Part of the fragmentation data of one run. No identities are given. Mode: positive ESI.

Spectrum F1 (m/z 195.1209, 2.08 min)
58.066 , 13; 59.069 , 6; 130.006 , 4; 135.044 , 21; 136.047 , 36; 195.121 , 100

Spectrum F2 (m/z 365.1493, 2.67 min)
91.054 , 12; 119.049 , 54; 120.057 , 48; 135.044 , 2; 145.028 , 8; 146.036 , 11; 161.023 , 3; 219.080 , 3; 237.091 , 2; 247.075 , 4; 265.086 , 100; 291.066 , 7; 347.138 , 3; 348.123 , 4; 365.149 , 6

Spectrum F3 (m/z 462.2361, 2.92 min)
77.006 , 4; 95.016 , 32; 113.881 , 3; 113.988 , 3; 121.032 , 4; 145.068 , 18; 146.055 , 4; 147.047 , 50; 165.058 , 7; 178.904 , 4; 189.093 , 5; 191.073 , 13; 462.236 , 100

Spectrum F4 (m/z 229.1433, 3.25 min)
57.034 , 13; 67.055 , 56; 70.066 , 9; 81.070 , 5; 109.101 , 84; 119.085 , 8; 155.107 , 9; 173.117 , 20; 229.142 , 100

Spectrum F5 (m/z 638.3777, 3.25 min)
77.005 , 14; 87.044 , 4; 89.060 , 11; 95.016 , 79; 113.027 , 5; 121.031 , 10; 145.068 , 27; 147.047 , 100; 149.133 , 4; 165.058 , 14; 189.094 , 8; 191.074 , 29; 223.129 , 4; 235.101 , 5

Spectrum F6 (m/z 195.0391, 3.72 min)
58.066 , 32; 59.069 , 15; 69.995 , 10; 84.959 , 12; 92.907 , 10; 135.044 , 43; 136.047 , 100

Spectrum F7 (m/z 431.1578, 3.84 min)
87.064 , 7; 90.977 , 7; 147.044 , 57; 169.026 , 15; 176.057 , 9; 177.055 , 8; 235.196 , 8; 238.083 , 8; 299.961 , 10; 431.157 , 100

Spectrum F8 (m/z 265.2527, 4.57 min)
55.055 , 9; 67.055 , 58; 69.070 , 27; 79.055 , 12; 81.070 , 99; 83.086 , 18; 93.070 , 19; 95.085 , 100; 107.086 , 15; 109.101 , 41; 120.081 , 32; 121.084 , 30; 121.102 , 24; 123.117 , 20; 135.117 , 27; 151.148 , 16; 163.148 , 13; 166.085 , 10; 167.089 , 17; 177.055 , 17; 247.243 , 11; 265.252 , 46

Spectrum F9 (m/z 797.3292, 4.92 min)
90.977 , 9; 119.049 , 20; 147.044 , 100; 303.066 , 9; 325.696 , 8; 335.092 , 42; 344.195 , 8; 367.117 , 80; 397.690 , 7; 410.406 , 7

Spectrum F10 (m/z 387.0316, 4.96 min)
69.943 , 3; 90.977 , 100; 131.145 , 3; 137.059 , 4; 189.086 , 30; 319.044 , 58

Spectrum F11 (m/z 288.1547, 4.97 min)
60.005 , 1; 62.982 , 2; 90.977 , 23; 99.080 , 2; 144.870 , 2; 220.935 , 5; 228.232 , 10; 288.155 , 100

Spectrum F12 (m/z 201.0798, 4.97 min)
53.947 , 14; 56.965 , 100; 64.978 , 17; 122.901 , 18; 149.856 , 18; 155.976 , 18; 201.080 , 45

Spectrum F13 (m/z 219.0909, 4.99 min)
83.104 , 46; 119.935 , 38; 126.923 , 42; 163.075 , 100; 179.194 , 45; 189.091 , 69

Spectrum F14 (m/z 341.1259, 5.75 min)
144.081 , 13; 166.063 , 7; 198.052 , 97; 341.126 , 100

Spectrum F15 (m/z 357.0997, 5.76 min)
141.171 , 16; 144.875 , 15; 173.022 , 15; 182.063 , 15; 188.133 , 16; 196.188 , 16; 217.081 , 51; 357.101 , 100

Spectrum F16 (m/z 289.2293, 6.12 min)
63.952 , 4; 69.008 , 5; 69.070 , 5; 71.086 , 5; 82.034 , 4; 90.977 , 100; 215.116 , 4; 220.934 , 24; 229.230 , 5; 233.167 , 9; 244.196 , 6; 289.230 , 29

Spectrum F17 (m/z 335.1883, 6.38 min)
89.060 , 7; 124.164 , 5; 259.970 , 5; 317.180 , 48; 335.187 , 100

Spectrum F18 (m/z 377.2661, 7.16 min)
57.070 , 12; 66.983 , 6; 71.086 , 6; 89.060 , 16; 104.978 , 5; 133.086 , 7; 186.211 , 6; 202.156 , 6; 284.948 , 6; 325.126 , 7; 377.266 , 100

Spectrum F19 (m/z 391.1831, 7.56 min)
71.086 , 12; 76.994 , 6; 149.023 , 27; 154.192 , 7; 266.972 , 8; 323.195 , 100; 342.084 , 8

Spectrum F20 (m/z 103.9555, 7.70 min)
58.066 , 81; 60.081 , 5; 62.929 , 100; 97.007 , 3; 103.955 , 3

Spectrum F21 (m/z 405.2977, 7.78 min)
64.978 , 11; 203.014 , 7; 302.324 , 7; 334.727 , 6; 387.366 , 50; 405.299 , 100

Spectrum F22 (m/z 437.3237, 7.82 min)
171.040 , 6; 223.776 , 7; 253.242 , 7; 369.235 , 13; 437.324 , 100

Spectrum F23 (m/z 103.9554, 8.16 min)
58.066 , 52; 60.081 , 3; 62.929 , 100

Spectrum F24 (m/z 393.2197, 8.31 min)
52.906 , 4; 69.070 , 4; 137.069 , 6; 307.137 , 12; 309.152 , 27; 311.166 , 24; 327.164 , 13; 329.177 , 100; 347.188 , 38; 352.193 , 6

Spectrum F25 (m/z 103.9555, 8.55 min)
58.066 , 41; 60.081 , 2; 62.929 , 100

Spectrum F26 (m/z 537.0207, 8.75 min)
159.832 , 3; 281.295 , 26; 282.279 , 100; 299.304 , 23; 315.676 , 4; 428.176 , 4

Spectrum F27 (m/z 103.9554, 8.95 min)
58.066 , 42; 60.081 , 5; 62.929 , 100

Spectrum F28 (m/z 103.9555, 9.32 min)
51.034 , 3; 58.066 , 46; 62.929 , 100

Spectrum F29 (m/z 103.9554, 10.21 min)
51.270 , 5; 58.066 , 17; 58.274 , 5; 59.511 , 5; 62.929 , 100; 96.377 , 6; 96.518 , 6

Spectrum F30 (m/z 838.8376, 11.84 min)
83.117 , 4; 86.114 , 4; 90.977 , 47; 107.887 , 4; 116.877 , 4; 157.203 , 6; 158.964 , 63; 166.864 , 5; 226.951 , 100; 299.926 , 5; 354.210 , 6; 362.927 , 22; 430.913 , 14; 479.187 , 5; 552.838 , 5; 680.631 , 6

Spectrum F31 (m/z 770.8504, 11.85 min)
90.977 , 53; 102.909 , 4; 141.840 , 5; 158.964 , 66; 226.951 , 100; 356.865 , 5; 362.926 , 13

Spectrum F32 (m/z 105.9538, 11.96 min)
60.987 , 6; 64.928 , 92; 78.997 , 16; 97.008 , 100; 99.003 , 9

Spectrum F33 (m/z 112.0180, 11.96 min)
70.942 , 85; 71.941 , 5; 79.997 , 2; 88.004 , 11; 88.952 , 50; 89.002 , 100; 97.010 , 6; 98.007 , 52; 106.963 , 12; 107.012 , 2

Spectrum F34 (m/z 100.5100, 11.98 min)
57.070 , 2; 57.935 , 32; 58.066 , 3; 58.943 , 11; 58.961 , 2; 59.061 , 6; 59.931 , 100; 72.937 , 36; 74.936 , 2; 75.946 , 16; 89.002 , 27; 90.948 , 18; 93.956 , 12; 98.007 , 17; 98.961 , 2

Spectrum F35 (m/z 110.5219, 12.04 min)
72.937 , 5; 77.999 , 16; 87.004 , 100; 88.004 , 11; 90.948 , 4; 96.009 , 4; 97.009 , 4

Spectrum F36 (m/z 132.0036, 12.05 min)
62.929 , 47; 72.937 , 98; 73.029 , 6; 80.993 , 2; 88.004 , 41; 89.002 , 18; 90.903 , 49; 90.948 , 58; 97.009 , 27; 98.007 , 10; 99.003 , 51; 100.024 , 3; 103.955 , 4; 104.009 , 3; 108.914 , 5; 108.958 , 16; 113.964 , 61; 115.964 , 8; 117.960 , 3; 121.966 , 39; 122.019 , 100; 126.924 , 3

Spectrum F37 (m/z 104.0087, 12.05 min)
58.066 , 9; 60.987 , 6; 62.929 , 34; 78.997 , 16; 97.008 , 100; 99.003 , 6

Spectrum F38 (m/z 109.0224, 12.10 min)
51.940 , 2; 67.935 , 100; 68.935 , 3; 68.943 , 5; 72.937 , 8; 77.001 , 3; 77.999 , 4; 85.945 , 5; 86.006 , 33; 87.004 , 38; 90.948 , 6; 95.012 , 3; 96.009 , 4; 103.956 , 3

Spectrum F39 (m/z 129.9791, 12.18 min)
70.942 , 5; 77.999 , 9; 78.997 , 2; 86.006 , 5; 87.004 , 100; 88.953 , 10; 96.009 , 10; 97.008 , 18; 106.963 , 2; 107.950 , 3; 111.968 , 6; 113.964 , 26; 120.024 , 5; 125.961 , 4; 129.979 , 2

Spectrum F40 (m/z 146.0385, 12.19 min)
55.935 , 6; 62.929 , 6; 64.928 , 9; 90.948 , 7; 97.008 , 21; 102.990 , 6; 118.967 , 16; 121.966 , 30; 122.019 , 100; 122.962 , 6; 122.969 , 16; 123.023 , 82; 123.964 , 49; 124.015 , 30

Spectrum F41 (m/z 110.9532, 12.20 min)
51.940 , 7; 67.935 , 6; 69.934 , 17; 69.943 , 4; 70.942 , 14; 72.937 , 3; 77.999 , 7; 78.999 , 3; 87.004 , 70; 88.004 , 100; 88.952 , 6; 90.948 , 5; 96.009 , 7; 97.010 , 59; 99.013 , 6; 106.015 , 4; 106.963 , 3

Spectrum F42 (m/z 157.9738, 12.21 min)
78.997 , 9; 97.008 , 46; 106.992 , 43; 111.969 , 2; 125.002 , 100; 134.973 , 3

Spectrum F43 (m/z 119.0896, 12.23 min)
58.066 , 4; 59.069 , 3; 59.073 , 4; 59.931 , 22; 60.077 , 4; 62.904 , 2; 72.937 , 3; 76.933 , 2; 77.934 , 6; 77.941 , 3; 78.931 , 6; 78.997 , 3; 90.948 , 3; 95.944 , 3; 96.941 , 4; 97.008 , 7; 100.957 , 4; 111.970 , 2; 119.090 , 100

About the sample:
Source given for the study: environmental samples
Mass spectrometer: Q Exactive
Run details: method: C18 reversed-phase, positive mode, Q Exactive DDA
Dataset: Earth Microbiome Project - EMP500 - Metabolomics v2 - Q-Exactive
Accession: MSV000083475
